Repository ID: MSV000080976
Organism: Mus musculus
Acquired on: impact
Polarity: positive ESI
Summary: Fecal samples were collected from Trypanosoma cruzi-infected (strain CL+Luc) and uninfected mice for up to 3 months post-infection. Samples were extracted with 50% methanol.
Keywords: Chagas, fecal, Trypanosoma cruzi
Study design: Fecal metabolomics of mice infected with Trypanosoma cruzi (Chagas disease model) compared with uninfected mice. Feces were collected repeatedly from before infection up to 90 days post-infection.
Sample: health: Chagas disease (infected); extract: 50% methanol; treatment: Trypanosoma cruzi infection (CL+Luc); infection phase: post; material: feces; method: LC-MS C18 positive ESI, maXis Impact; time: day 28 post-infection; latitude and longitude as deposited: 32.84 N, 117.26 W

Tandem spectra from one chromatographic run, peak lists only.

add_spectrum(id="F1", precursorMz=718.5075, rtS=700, masses=[117.095, 175.137, 380.248, 389.254, 409.270, 438.290, 447.296, 467.312, 496.334, 505.336, 525.355, 563.379, 621.420, 679.461], heights=[73, 65, 55, 71, 80, 100, 97, 98, 81, 84, 61, 69, 75, 80])

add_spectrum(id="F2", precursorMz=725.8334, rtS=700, masses=[117.095, 380.248, 389.253, 409.269, 438.290, 447.294, 467.311, 496.332, 505.337, 525.353, 563.377, 621.420, 679.461, 725.834], heights=[4, 4, 5, 6, 7, 6, 7, 6, 5, 5, 4, 5, 6, 100])

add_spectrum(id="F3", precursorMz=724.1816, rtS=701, masses=[117.095, 380.248, 389.253, 409.270, 438.290, 447.295, 467.311, 496.332, 505.336, 525.353, 554.373, 563.378, 621.419, 679.461], heights=[67, 60, 72, 90, 97, 91, 100, 90, 82, 70, 53, 66, 78, 94])

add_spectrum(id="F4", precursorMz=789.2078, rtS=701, masses=[117.095, 157.126, 417.267, 438.288, 446.288, 447.293, 467.312, 475.310, 496.331, 504.329, 505.335, 737.503, 740.506, 789.208], heights=[4, 3, 3, 4, 5, 4, 3, 4, 4, 4, 3, 3, 4, 100])

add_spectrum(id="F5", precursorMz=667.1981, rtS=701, masses=[117.094, 380.247, 389.250, 409.269, 438.288, 460.301, 467.308, 496.332, 496.838, 525.349, 525.855, 554.374, 621.415, 667.198], heights=[6, 5, 5, 6, 6, 5, 6, 8, 4, 6, 4, 4, 4, 100])

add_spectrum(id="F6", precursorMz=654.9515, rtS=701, masses=[380.245, 389.245, 402.264, 409.270, 438.291, 447.291, 460.307, 467.311, 496.330, 525.352, 621.417, 652.429, 652.683, 652.933], heights=[81, 59, 69, 51, 51, 56, 51, 100, 76, 72, 59, 53, 96, 77])

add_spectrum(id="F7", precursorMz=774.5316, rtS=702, masses=[117.095, 409.270, 424.275, 438.290, 453.298, 467.312, 482.319, 511.337, 540.358, 725.503, 725.836, 726.169, 755.190, 774.533], heights=[5, 5, 5, 5, 5, 5, 6, 4, 4, 7, 10, 6, 5, 100])

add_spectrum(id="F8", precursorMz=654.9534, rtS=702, masses=[402.263, 409.271, 438.293, 460.309, 467.310, 489.331, 496.332, 505.333, 525.351, 563.367, 621.412, 652.436, 652.683, 652.942], heights=[96, 74, 83, 61, 76, 61, 70, 61, 95, 82, 60, 89, 100, 60])

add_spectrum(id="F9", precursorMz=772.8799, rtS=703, masses=[117.096, 438.292, 453.294, 467.313, 482.316, 511.338, 679.468, 725.500, 725.836, 726.170, 769.527, 769.864, 770.198, 770.531], heights=[45, 36, 35, 38, 40, 38, 34, 69, 100, 62, 58, 75, 51, 35])

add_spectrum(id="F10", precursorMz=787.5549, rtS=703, masses=[117.095, 157.127, 175.137, 389.255, 417.264, 446.289, 447.294, 467.311, 475.311, 496.335, 504.332, 533.351, 737.505, 740.512], heights=[96, 70, 74, 80, 88, 85, 83, 90, 95, 70, 98, 100, 69, 71])

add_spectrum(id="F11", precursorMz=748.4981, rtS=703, masses=[117.096, 447.294, 725.501, 725.835, 726.170, 726.503, 726.837, 727.171, 744.848, 745.182, 745.516, 745.850, 746.186, 746.518], heights=[2, 2, 89, 100, 68, 39, 16, 5, 58, 92, 69, 36, 16, 4])

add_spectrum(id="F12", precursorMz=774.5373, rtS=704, masses=[117.095, 424.275, 438.290, 453.295, 467.311, 482.318, 511.343, 525.357, 540.361, 725.505, 725.840, 726.172, 737.506, 774.537], heights=[4, 5, 4, 5, 5, 5, 5, 4, 5, 6, 8, 5, 4, 100])

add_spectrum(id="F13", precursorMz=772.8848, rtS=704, masses=[117.095, 175.138, 424.276, 453.299, 467.314, 482.322, 496.336, 679.465, 725.503, 725.839, 726.173, 769.529, 769.868, 770.195], heights=[53, 46, 47, 48, 55, 46, 42, 44, 89, 100, 69, 57, 67, 41])

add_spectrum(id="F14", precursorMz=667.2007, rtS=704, masses=[117.096, 226.956, 409.269, 438.292, 447.293, 467.312, 467.811, 496.334, 496.835, 505.337, 525.353, 525.861, 554.370, 667.202], heights=[6, 6, 7, 10, 5, 5, 5, 8, 6, 5, 13, 8, 7, 100])

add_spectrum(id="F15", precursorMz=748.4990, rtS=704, masses=[175.138, 725.504, 725.839, 726.173, 726.506, 726.842, 727.178, 744.514, 744.850, 745.184, 745.520, 745.852, 746.189, 746.523], heights=[2, 74, 75, 52, 29, 13, 4, 2, 65, 100, 70, 34, 17, 7])

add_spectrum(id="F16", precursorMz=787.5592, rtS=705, masses=[117.096, 175.136, 233.178, 388.250, 389.253, 438.293, 446.292, 447.296, 467.313, 475.312, 504.334, 533.349, 562.373, 679.461], heights=[100, 66, 60, 58, 76, 69, 71, 68, 64, 84, 63, 65, 79, 64])

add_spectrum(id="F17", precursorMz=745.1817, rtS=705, masses=[409.270, 438.292, 447.296, 467.312, 467.816, 496.333, 725.502, 725.835, 726.171, 726.504, 741.181, 741.515, 741.850, 745.184], heights=[9, 11, 8, 9, 7, 9, 71, 77, 43, 22, 9, 19, 9, 100])

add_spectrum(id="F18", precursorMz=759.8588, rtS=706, masses=[117.095, 409.269, 431.284, 438.291, 447.296, 460.304, 467.311, 489.324, 496.333, 723.485, 740.177, 740.511, 740.849, 759.858], heights=[4, 6, 4, 5, 6, 6, 5, 6, 4, 4, 12, 12, 8, 100])

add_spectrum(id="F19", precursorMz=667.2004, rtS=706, masses=[117.095, 226.955, 389.258, 409.268, 438.289, 467.315, 467.816, 496.335, 525.355, 525.854, 554.378, 563.380, 583.395, 667.198], heights=[8, 7, 6, 9, 10, 8, 6, 9, 9, 7, 12, 6, 6, 100])

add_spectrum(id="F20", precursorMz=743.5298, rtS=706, masses=[438.290, 447.295, 467.312, 496.333, 725.501, 725.836, 726.170, 726.501, 740.177, 740.512, 740.846, 741.179, 741.514, 741.850], heights=[3, 3, 3, 3, 21, 21, 11, 4, 66, 100, 63, 37, 13, 4])

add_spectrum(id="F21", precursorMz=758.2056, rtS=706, masses=[117.095, 438.293, 447.298, 460.306, 467.313, 489.327, 496.332, 740.178, 740.511, 754.855, 755.187, 755.520, 755.857, 756.188], heights=[25, 20, 22, 21, 22, 20, 28, 36, 36, 71, 100, 77, 46, 21])

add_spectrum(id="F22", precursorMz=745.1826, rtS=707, masses=[409.268, 438.291, 447.295, 467.312, 496.333, 525.354, 679.462, 725.500, 725.836, 726.171, 726.503, 737.505, 741.515, 745.182], heights=[7, 10, 7, 8, 9, 7, 7, 45, 54, 31, 11, 9, 12, 100])

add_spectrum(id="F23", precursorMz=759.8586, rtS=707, masses=[117.095, 409.271, 431.283, 438.291, 460.307, 467.309, 489.323, 496.333, 505.336, 518.345, 740.177, 740.510, 740.846, 759.858], heights=[4, 4, 6, 6, 4, 5, 4, 5, 4, 4, 7, 8, 4, 100])

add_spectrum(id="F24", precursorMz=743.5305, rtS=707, masses=[438.291, 447.295, 467.310, 496.332, 725.500, 725.834, 726.170, 737.505, 740.177, 740.511, 740.845, 741.178, 741.514, 741.846], heights=[5, 5, 5, 4, 19, 21, 11, 4, 60, 100, 65, 35, 12, 4])

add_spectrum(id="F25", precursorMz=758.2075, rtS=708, masses=[409.269, 431.281, 438.289, 447.294, 460.302, 467.313, 489.325, 496.333, 740.178, 740.508, 754.848, 755.185, 755.519, 755.853], heights=[34, 41, 41, 30, 40, 34, 38, 37, 32, 33, 92, 100, 75, 41])

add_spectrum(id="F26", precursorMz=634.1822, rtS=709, masses=[117.096, 158.969, 226.957, 403.255, 409.272, 431.284, 432.280, 460.311, 467.315, 496.338, 525.359, 631.407, 632.423, 634.182], heights=[2, 5, 11, 3, 3, 3, 3, 3, 5, 3, 3, 6, 3, 100])

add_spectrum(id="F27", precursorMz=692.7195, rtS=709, masses=[117.096, 226.958, 395.258, 424.281, 468.305, 475.310, 482.317, 512.330, 519.343, 555.368, 689.221, 689.464, 689.719, 692.722], heights=[5, 5, 5, 4, 5, 6, 6, 5, 5, 5, 13, 13, 8, 100])

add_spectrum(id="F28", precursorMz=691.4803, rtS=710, masses=[117.095, 133.090, 175.138, 424.274, 447.298, 505.329, 554.378, 584.396, 688.967, 689.219, 689.464, 689.716, 689.964, 691.471], heights=[45, 34, 40, 34, 33, 30, 27, 28, 53, 100, 73, 33, 30, 45])

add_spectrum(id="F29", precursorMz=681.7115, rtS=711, masses=[117.095, 175.136, 424.275, 446.290, 504.333, 511.345, 620.914, 667.200, 667.435, 678.207, 678.456, 678.708, 678.952, 681.712], heights=[5, 5, 4, 6, 6, 4, 4, 4, 4, 13, 17, 8, 6, 100])

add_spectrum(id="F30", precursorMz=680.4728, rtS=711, masses=[117.095, 388.245, 403.253, 496.335, 547.366, 563.376, 621.410, 677.215, 677.413, 677.958, 678.207, 678.458, 678.709, 678.961], heights=[20, 15, 16, 15, 16, 17, 14, 16, 55, 70, 100, 78, 36, 29])
